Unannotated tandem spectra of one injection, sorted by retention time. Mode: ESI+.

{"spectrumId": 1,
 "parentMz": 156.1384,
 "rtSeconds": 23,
 "mz_array": [78.9976,97.0055,103.9961,106.9917,115.9684,118.9217,120.9528,124.9768,125.0024,133.9793,134.9400,134.9975,136.9372,138.9597,142.9841,143.9826,152.9517],
 "intensity_array": [95,117,73,127,102,47,45,84,105,505,77,78,40,43,999,68,93]}

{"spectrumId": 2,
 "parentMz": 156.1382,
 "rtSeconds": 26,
 "mz_array": [78.9954,84.9610,97.0063,103.9957,106.9932,115.9707,124.9753,125.0022,133.9799,134.9435,142.9847,143.9835,152.9520],
 "intensity_array": [66,39,156,100,177,54,102,128,648,89,999,110,96]}

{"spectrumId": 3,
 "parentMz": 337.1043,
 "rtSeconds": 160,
 "mz_array": [239.9298,269.9190,276.9083,290.8984,292.8988,294.9162,295.9234,296.9163,297.8956,299.9051,308.9081,312.8917,312.9278,313.9304,314.9267,318.9370,331.2187,337.1019],
 "intensity_array": [52,110,201,222,90,999,142,76,65,102,291,94,570,105,110,50,121,337]}

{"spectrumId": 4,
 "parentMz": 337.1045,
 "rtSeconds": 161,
 "mz_array": [269.9207,272.8879,276.9075,290.8972,292.8924,294.9181,295.9223,296.9095,299.8995,306.9045,308.9081,309.9041,312.9276,313.9270,314.9264,331.2092,332.2237,337.1035],
 "intensity_array": [95,86,262,121,66,999,219,68,110,89,234,65,547,71,146,69,79,190]}

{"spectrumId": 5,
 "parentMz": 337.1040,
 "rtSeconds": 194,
 "mz_array": [136.0631,164.1031,202.1071,269.9135,276.9086,290.9005,291.8990,294.9178,295.9198,296.9130,297.8990,299.9000,308.9053,312.9294,313.9328,314.9216,317.9320,337.1025],
 "intensity_array": [82,154,120,130,291,238,83,999,86,193,128,165,193,778,183,103,138,457]}

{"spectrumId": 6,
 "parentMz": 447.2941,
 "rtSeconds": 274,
 "mz_array": [202.1051,262.9145,271.9237,272.9187,368.8888,410.8432,428.8537,430.8484,447.2919],
 "intensity_array": [32,70,45,27,34,38,106,31,999]}

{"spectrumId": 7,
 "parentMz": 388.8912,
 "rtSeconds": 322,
 "mz_array": [156.0140,202.1059,229.1064,230.1190,231.1215,269.9239,319.8871,320.8976,336.9149,359.8670,368.8730,370.8839],
 "intensity_array": [295,556,715,999,439,424,342,307,895,618,447,404]}

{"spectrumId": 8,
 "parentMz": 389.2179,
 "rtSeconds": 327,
 "mz_array": [260.9134,270.9179,299.9028,318.9016,336.9098,346.8996,368.8770,369.8752,389.2186],
 "intensity_array": [43,53,53,66,55,74,73,56,999]}

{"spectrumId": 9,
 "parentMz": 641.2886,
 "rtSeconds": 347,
 "mz_array": [119.0864,153.0319,166.0380,175.0434,233.0752,236.0861,242.0813,245.0958,254.0987,300.1133,301.1219,367.1494,367.6502,434.1829,434.6862,437.1917,438.1966,471.1705],
 "intensity_array": [568,61,214,257,729,91,200,88,73,999,70,373,163,103,62,273,96,107]}

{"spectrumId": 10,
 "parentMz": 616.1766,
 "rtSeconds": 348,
 "mz_array": [498.1489,540.0056,555.1665,556.1734,557.1633,558.1646,559.1685,614.1802,616.1775],
 "intensity_array": [13,9,23,10,311,113,29,68,999]}

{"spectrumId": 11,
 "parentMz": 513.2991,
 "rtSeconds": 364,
 "mz_array": [86.0965,104.1073,105.1090,146.9821,184.0754,311.2592,312.2608,413.2065,457.2317,458.2370,476.3097,477.3175,483.7619,513.3015],
 "intensity_array": [32,463,22,154,73,227,34,29,999,149,47,25,37,25]}

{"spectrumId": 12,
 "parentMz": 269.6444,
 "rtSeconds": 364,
 "mz_array": [104.1080,112.9902,124.9989,131.0006,133.0656,136.9307,139.0314,149.0125,154.9413,172.9512,180.9592,184.0727,185.0793,190.9639,198.9660,216.9796,220.9708,228.9763],
 "intensity_array": [579,305,273,276,352,310,571,249,580,568,414,999,191,459,219,663,179,258]}

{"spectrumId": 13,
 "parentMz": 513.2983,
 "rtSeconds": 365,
 "mz_array": [86.0959,104.1067,146.9815,184.0717,311.2598,312.2610,446.8486,457.2335,458.2366,476.3121,513.3025],
 "intensity_array": [47,313,238,42,218,26,24,999,150,20,32]}

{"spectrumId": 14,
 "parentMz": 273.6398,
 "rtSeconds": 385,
 "mz_array": [86.0976,104.1075,112.9909,118.9206,125.0001,131.0022,136.9319,149.0117,154.9421,172.9525,180.9579,184.0736,190.9627,198.9669,210.9669,216.9776,228.9775,234.9514],
 "intensity_array": [172,467,209,193,169,278,495,170,717,613,207,999,812,239,212,381,294,176]}

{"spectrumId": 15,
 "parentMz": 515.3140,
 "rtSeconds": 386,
 "mz_array": [86.0973,104.1073,105.1103,146.9818,184.0735,216.9781,240.1003,313.2737,314.2775,449.1975,459.2485,460.2520,478.2624,478.3296,479.3326,485.7781,486.2792,515.3145],
 "intensity_array": [98,722,38,170,80,45,46,310,49,47,999,150,49,198,58,75,40,109]}

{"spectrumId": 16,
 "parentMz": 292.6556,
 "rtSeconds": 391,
 "mz_array": [104.1075,112.9906,125.0000,131.0016,136.9301,149.0135,154.9407,163.0146,172.9545,180.9558,184.0737,190.9615,198.9675,210.9656,216.9763,228.9773,256.0030,258.0410],
 "intensity_array": [422,163,249,211,155,123,195,80,212,206,999,147,193,105,213,260,84,76]}

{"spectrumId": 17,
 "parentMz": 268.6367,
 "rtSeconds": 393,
 "mz_array": [86.0971,104.1080,112.9921,118.9195,124.9992,131.0010,136.9306,149.0130,154.9419,162.9480,172.9517,180.9570,184.0730,188.9254,190.9626,198.9680,216.9785,228.9779],
 "intensity_array": [234,653,249,155,293,266,569,258,603,196,651,287,999,215,400,391,470,393]}

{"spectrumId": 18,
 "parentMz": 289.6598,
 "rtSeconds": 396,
 "mz_array": [86.0979,104.1070,125.0001,131.0011,136.9317,149.0129,154.9404,162.9460,172.9523,180.9580,184.0730,190.9626,198.9666,210.9674,214.9388,216.9790,228.9768,256.0039],
 "intensity_array": [175,515,253,206,335,233,258,163,331,173,999,304,216,167,186,183,258,290]}

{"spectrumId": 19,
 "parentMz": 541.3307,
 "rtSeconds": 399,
 "mz_array": [86.0972,104.1075,146.9818,184.0739,240.0990,339.2210,339.2892,340.2924,441.2365,475.2136,485.2642,486.2676,504.2772,504.3445,505.3456,511.7934,512.2975,541.3297],
 "intensity_array": [91,576,178,108,28,28,194,40,32,81,999,157,32,112,42,38,34,56]}

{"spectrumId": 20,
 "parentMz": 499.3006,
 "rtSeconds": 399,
 "mz_array": [86.0977,104.1079,124.9993,154.9439,184.0727,185.0763,228.9773,266.2840,313.2742,339.2886,443.2525,444.2584,445.2685,451.2132,459.2488,475.2161,496.3401,497.3413],
 "intensity_array": [94,448,90,51,999,84,51,74,62,70,779,102,53,52,201,57,98,82]}

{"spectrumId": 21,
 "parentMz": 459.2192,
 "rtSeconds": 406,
 "mz_array": [84.0816,93.0705,136.9293,148.9933,154.9420,155.0075,172.9522,184.0729,190.9639,193.9666,228.9760,292.3000,310.3080,359.1929,390.2722,441.2031,457.1595,459.2176],
 "intensity_array": [52,38,152,41,256,125,249,36,211,44,66,999,218,30,40,55,99,464]}

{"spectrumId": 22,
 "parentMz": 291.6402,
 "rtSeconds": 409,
 "mz_array": [86.0968,104.1063,112.9920,124.9998,131.0018,136.9315,139.0311,149.0138,154.9421,162.9463,172.9518,180.9571,184.0735,190.9626,198.9689,210.9667,216.9803,228.9784],
 "intensity_array": [234,589,257,465,279,409,103,160,400,176,407,308,999,284,431,189,302,317]}

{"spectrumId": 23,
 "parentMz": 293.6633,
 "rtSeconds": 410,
 "mz_array": [86.0975,104.1079,112.9907,118.9219,124.9995,131.0011,136.9306,149.0125,154.9423,162.9492,163.0135,172.9518,180.9573,184.0736,190.9629,198.9695,216.9783,228.9774],
 "intensity_array": [148,433,176,102,354,111,294,105,427,118,100,380,137,999,286,206,289,299]}

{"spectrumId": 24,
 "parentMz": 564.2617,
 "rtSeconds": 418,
 "mz_array": [184.0721,190.9631,210.9662,228.9783,246.9905,285.9990,421.2047,459.2182,459.7186,468.2238,468.7263,477.2281,478.2319,479.2313,495.2390,496.2437,534.2493,535.2513],
 "intensity_array": [130,52,83,115,84,65,58,172,68,138,94,999,259,57,527,148,262,89]}

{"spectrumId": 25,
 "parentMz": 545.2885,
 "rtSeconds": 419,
 "mz_array": [86.0969,104.1081,146.9816,184.0733,207.9977,341.3047,342.3078,443.2525,459.2187,461.2643,462.2680,477.2289,478.2315,487.2784,488.2849,495.2384,496.2433,534.2510],
 "intensity_array": [56,63,552,425,122,999,209,113,55,482,76,304,60,479,97,217,58,64]}

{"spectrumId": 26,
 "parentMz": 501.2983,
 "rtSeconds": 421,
 "mz_array": [120.9659,145.9980,176.9926,190.9610,195.0028,228.9774,308.9446,327.2890,341.3044,342.3093,364.9706,381.2987,443.2528,461.2644,462.2677,477.2288,478.2313,495.2402],
 "intensity_array": [63,36,29,24,94,24,66,24,362,66,37,49,124,999,107,124,26,87]}

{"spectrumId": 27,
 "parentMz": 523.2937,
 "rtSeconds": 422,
 "mz_array": [86.0973,104.1073,125.0000,155.0105,184.0733,185.0766,258.1102,341.3053,342.3088,477.2290,506.3611],
 "intensity_array": [34,233,44,21,999,55,33,193,31,31,55]}

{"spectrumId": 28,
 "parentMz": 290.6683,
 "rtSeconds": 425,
 "mz_array": [86.0975,104.1069,112.9910,124.9989,131.0006,136.9306,139.0329,149.0116,154.9412,162.9473,172.9524,180.9572,184.0737,190.9621,198.9681,210.9672,216.9771,228.9810],
 "intensity_array": [299,635,127,201,210,268,179,200,212,125,153,250,999,273,228,268,180,296]}

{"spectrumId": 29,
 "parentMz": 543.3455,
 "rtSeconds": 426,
 "mz_array": [86.0972,104.1072,146.9818,184.0732,240.0990,341.3047,342.3070,477.2289,487.2799,488.2835,495.2402,506.2918,506.3607,507.3624,513.8077,514.3099,524.3713,543.3459],
 "intensity_array": [107,737,167,154,47,269,45,115,999,149,78,44,170,44,65,40,47,115]}

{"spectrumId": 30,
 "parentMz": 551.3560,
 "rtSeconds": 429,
 "mz_array": [104.1070,124.9999,184.0730,185.0766,207.9982,341.3051,342.3090,367.3207,368.3223,380.3169,443.2553,461.2643,462.2684,489.2867,532.3751,548.2959,549.3026,551.3568],
 "intensity_array": [194,31,999,43,70,121,52,243,52,41,45,181,62,53,52,56,37,707]}

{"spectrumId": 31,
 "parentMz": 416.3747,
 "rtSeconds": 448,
 "mz_array": [70.0664,88.0755,119.0882,132.1013,150.1138,155.0080,176.9905,184.0743,311.2946,312.2939,320.9021,331.2132,416.3715],
 "intensity_array": [61,63,53,739,54,77,65,75,999,118,47,46,264]}

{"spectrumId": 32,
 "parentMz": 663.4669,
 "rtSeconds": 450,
 "mz_array": [124.9988,133.0873,184.0730,185.0755,283.2692,311.2927,479.3349,504.2663,572.2493,663.4664],
 "intensity_array": [7,7,164,10,7,9,8,7,7,999]}

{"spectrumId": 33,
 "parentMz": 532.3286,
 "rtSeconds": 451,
 "mz_array": [102.0913,311.2943,312.2970,313.3007,408.3451,532.3280],
 "intensity_array": [102,999,216,28,81,394]}

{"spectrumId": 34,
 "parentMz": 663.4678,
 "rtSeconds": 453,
 "mz_array": [184.0734,185.0770,204.0277,283.2620,311.2939,359.2451,368.3525,504.2744,572.2524,663.4667],
 "intensity_array": [103,8,10,8,24,10,18,9,15,999]}

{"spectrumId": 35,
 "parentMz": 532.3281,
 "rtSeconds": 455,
 "mz_array": [102.0918,142.0831,311.2944,312.2976,313.2988,408.3452,409.3493,532.3293],
 "intensity_array": [112,20,999,306,46,81,23,373]}

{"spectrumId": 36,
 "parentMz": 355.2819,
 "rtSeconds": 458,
 "mz_array": [267.1612,285.1736,286.1829,303.1834,304.1920,317.1810,321.1947,335.1865,355.2834],
 "intensity_array": [46,154,49,457,99,81,79,76,999]}

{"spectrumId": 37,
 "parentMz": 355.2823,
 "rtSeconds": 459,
 "mz_array": [199.0632,285.1746,303.1841,304.1892,317.1787,321.1901,335.1889,355.2823],
 "intensity_array": [36,156,275,53,93,43,179,999]}

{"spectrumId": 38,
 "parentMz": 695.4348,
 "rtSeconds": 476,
 "mz_array": [184.0719,309.2800,311.2895,343.1976,344.2029,349.2029,361.2029,363.2876,367.1943,368.1980,369.2275,373.2096,385.2014,509.3821,693.4197,693.4594],
 "intensity_array": [380,37,45,78,39,47,60,107,999,306,50,146,40,59,289,558]}

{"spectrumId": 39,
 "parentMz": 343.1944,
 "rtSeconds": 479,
 "mz_array": [110.9759,121.1010,129.9948,146.9952,148.0024,155.0380,183.0313,189.0422,193.0520,201.0449,202.0506,211.0637,223.0630,229.0749,241.0752,268.0983,281.1021,343.1943],
 "intensity_array": [17,17,19,16,20,31,18,25,21,37,23,49,26,44,27,17,17,999]}

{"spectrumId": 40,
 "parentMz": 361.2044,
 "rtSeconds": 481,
 "mz_array": [119.0854,130.9977,165.0011,319.1961,320.2021,337.2051,338.2077,339.2184,341.2094,343.1981,355.2148,356.2198,359.2457],
 "intensity_array": [23,27,26,154,41,999,165,35,23,24,125,39,25]}

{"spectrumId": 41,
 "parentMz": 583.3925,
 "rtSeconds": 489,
 "mz_array": [184.0724,330.8860,395.3539,396.3460,402.8459,478.3201,571.3003,583.3936],
 "intensity_array": [85,44,116,52,44,42,44,999]}

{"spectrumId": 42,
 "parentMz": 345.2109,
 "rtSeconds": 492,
 "mz_array": [110.9769,165.0051,231.0920,265.1117,270.1152,283.1208,345.2105],
 "intensity_array": [32,42,44,42,37,109,999]}

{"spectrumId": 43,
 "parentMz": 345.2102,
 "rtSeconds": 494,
 "mz_array": [81.0714,95.0864,109.1023,110.9770,146.9970,155.0382,165.0097,189.0439,208.0628,231.0853,245.1044,247.1017,265.1083,283.1231,345.2103],
 "intensity_array": [26,31,21,24,28,24,31,22,22,32,18,24,33,49,999]}

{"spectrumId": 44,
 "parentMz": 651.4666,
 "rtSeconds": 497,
 "mz_array": [184.0740,337.1080,337.2707,338.2747,339.2849,340.2919,345.2100,346.2163,363.1509,363.2212,364.2214,365.2249,424.8257,582.3495,648.4202,648.4768,649.3751,649.4725],
 "intensity_array": [72,57,343,48,381,36,999,143,42,917,140,46,29,31,28,144,32,35]}

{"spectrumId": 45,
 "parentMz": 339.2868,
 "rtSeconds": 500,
 "mz_array": [295.1958,313.2065,314.2096,331.2145,332.2176,337.1043,337.2674,339.2834],
 "intensity_array": [150,247,64,999,176,187,41,343]}

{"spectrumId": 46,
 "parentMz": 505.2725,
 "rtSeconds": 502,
 "mz_array": [301.2073,419.1638,420.1717,443.1645,452.1608,453.1576,465.2366,477.2230,495.2449,502.3059,503.2740,503.3121,503.3738,505.2728],
 "intensity_array": [8,34,25,9,13,6,6,10,10,9,15,11,7,999]}

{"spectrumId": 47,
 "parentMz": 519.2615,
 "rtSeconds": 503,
 "mz_array": [184.0750,313.0919,459.2561,516.3938,517.2706,517.3983,519.2609],
 "intensity_array": [20,20,24,105,15,39,999]}

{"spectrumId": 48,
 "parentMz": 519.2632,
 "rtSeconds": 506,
 "mz_array": [104.1070,184.0701,299.0634,459.2470,515.3812,516.3024,516.3929,517.3857,519.2625],
 "intensity_array": [20,23,19,20,18,22,182,37,999]}

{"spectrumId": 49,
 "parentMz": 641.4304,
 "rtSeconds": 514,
 "mz_array": [410.8643,505.2739,506.2806,571.3958,639.3979,641.4357],
 "intensity_array": [20,60,20,24,57,999]}

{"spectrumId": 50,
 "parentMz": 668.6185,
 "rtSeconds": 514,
 "mz_array": [184.0748,283.2620,284.2679,311.2932,312.2969,543.3454,602.4200,603.4255,665.3970,666.4263,668.6199],
 "intensity_array": [120,933,203,999,151,98,39,31,31,33,488]}

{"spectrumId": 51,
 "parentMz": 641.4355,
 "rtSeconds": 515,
 "mz_array": [184.0717,390.8498,410.8733,430.8449,505.2709,506.2744,639.3969,641.4365],
 "intensity_array": [56,26,29,24,83,30,97,999]}

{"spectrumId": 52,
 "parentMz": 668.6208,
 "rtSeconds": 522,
 "mz_array": [184.0698,280.1894,283.2624,284.2647,311.2933,312.2991,313.3004,665.4176,666.4232,668.6252],
 "intensity_array": [90,48,999,220,856,237,41,67,52,425]}

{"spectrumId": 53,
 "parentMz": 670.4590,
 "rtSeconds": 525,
 "mz_array": [184.0715,280.1898,283.1953,283.2629,284.2650,310.7407,311.2627,311.2941,312.2965,668.6193,670.4575],
 "intensity_array": [39,141,28,523,95,27,32,459,83,291,999]}

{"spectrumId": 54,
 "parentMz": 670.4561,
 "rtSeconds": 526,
 "mz_array": [184.0735,280.1931,283.2179,283.2624,284.2668,311.2570,311.2939,312.2968,490.8221,587.3074,668.5641,668.6193,670.4569],
 "intensity_array": [88,76,27,440,71,20,394,91,17,23,25,144,999]}

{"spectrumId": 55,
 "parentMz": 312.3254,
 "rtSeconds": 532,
 "mz_array": [88.0759,312.3251],
 "intensity_array": [122,999]}

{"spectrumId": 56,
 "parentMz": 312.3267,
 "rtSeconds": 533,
 "mz_array": [88.0759,312.3250],
 "intensity_array": [144,999]}

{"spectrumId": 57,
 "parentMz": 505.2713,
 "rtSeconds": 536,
 "mz_array": [145.1015,420.1729,503.4072,505.2743],
 "intensity_array": [46,29,112,999]}

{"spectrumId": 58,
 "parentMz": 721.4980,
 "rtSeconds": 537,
 "mz_array": [184.0314,184.0729,185.0776,186.0756,302.1705,320.1848,421.2085,422.2105,423.2217,558.8028,718.4072,718.6017,719.4106,719.5397,721.4969],
 "intensity_array": [46,999,60,43,209,104,419,85,45,40,536,74,347,50,568]}

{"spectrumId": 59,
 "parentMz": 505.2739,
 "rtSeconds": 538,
 "mz_array": [145.1012,503.3996,505.2702],
 "intensity_array": [43,67,999]}

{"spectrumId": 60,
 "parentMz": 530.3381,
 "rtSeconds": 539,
 "mz_array": [145.1026,329.2361,465.2369,527.3920,528.3231,528.3922,530.3397],
 "intensity_array": [40,51,50,756,191,284,999]}

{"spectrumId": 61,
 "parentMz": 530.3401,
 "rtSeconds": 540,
 "mz_array": [329.2433,403.2078,459.2686,493.2755,527.3904,528.3253,528.3976,530.3378],
 "intensity_array": [50,87,36,34,285,170,142,999]}

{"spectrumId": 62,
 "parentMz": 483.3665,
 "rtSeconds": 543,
 "mz_array": [322.8655,360.8472,483.3672],
 "intensity_array": [46,49,999]}

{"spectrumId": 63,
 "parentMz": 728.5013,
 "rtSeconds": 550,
 "mz_array": [184.0743,390.8643,585.4927,586.4919,728.5005],
 "intensity_array": [266,26,46,26,999]}

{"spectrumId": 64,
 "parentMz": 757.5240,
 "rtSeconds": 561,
 "mz_array": [164.0074,184.0733,185.0744,576.4978,617.4568,715.4420,755.5038,757.5220],
 "intensity_array": [37,516,79,69,65,42,42,999]}

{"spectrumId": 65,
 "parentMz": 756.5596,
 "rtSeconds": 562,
 "mz_array": [120.9656,164.0089,184.0729,226.9532,313.2052,617.4578,715.4013,753.5294,756.5613],
 "intensity_array": [11,13,118,9,8,16,9,9,999]}

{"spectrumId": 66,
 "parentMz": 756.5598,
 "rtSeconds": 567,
 "mz_array": [164.0083,184.0734,226.9478,502.3430,613.4570,617.4475,732.1547,732.4875,753.5283,756.5602],
 "intensity_array": [6,126,8,7,7,7,11,12,9,999]}

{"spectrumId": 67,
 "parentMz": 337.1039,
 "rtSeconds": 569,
 "mz_array": [88.0773,337.1024],
 "intensity_array": [999,459]}

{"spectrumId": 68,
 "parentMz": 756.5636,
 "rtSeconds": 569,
 "mz_array": [164.0069,184.0726,185.0738,226.9464,613.4979,732.1335,732.8176,753.5220,756.5596],
 "intensity_array": [34,495,43,37,37,63,37,51,999]}

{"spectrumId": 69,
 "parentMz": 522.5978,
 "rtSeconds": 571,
 "mz_array": [184.0713,184.8873,252.8762,320.8651,390.8535,522.5977],
 "intensity_array": [110,47,88,41,36,999]}

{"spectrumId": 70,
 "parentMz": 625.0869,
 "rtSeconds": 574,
 "mz_array": [455.9890,475.9940,477.9907,540.0057,558.0168,622.0288,623.0323,625.0873],
 "intensity_array": [24,32,49,127,38,999,193,36]}

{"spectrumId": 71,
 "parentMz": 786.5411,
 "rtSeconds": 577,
 "mz_array": [120.9677,164.0075,184.0731,226.9543,420.8569,603.5295,605.5524,625.5191,643.4714,644.4747,645.4729,647.5119,741.4455,742.4550,766.5130,766.8532,784.4911,786.5440],
 "intensity_array": [68,246,841,67,48,53,143,49,157,89,45,55,88,53,47,43,108,999]}

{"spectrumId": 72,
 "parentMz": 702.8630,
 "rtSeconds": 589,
 "mz_array": [158.9637,184.0725,226.9498,294.9431,362.9280,430.9104,678.1310],
 "intensity_array": [262,999,927,70,115,48,77]}

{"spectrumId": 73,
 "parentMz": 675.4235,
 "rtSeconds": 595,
 "mz_array": [129.9890,158.9646,226.9515,265.9637,335.2204,672.4214,673.1136,673.5026,675.4247],
 "intensity_array": [28,43,67,41,34,49,88,221,999]}

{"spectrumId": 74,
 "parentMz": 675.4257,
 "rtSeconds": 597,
 "mz_array": [90.9746,129.9889,158.9622,184.0733,226.9538,265.9611,672.4158,672.4985,672.7795,673.1106,673.4454,673.5040,675.4255],
 "intensity_array": [43,50,38,37,56,117,49,56,111,58,158,175,999]}

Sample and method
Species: Mus musculus
Instrument: impact
Preparation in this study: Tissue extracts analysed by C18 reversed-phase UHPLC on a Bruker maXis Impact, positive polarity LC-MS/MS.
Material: vagina
Treatment: GBS colonization
Method: C18 RP-UHPLC positive maXis Impact
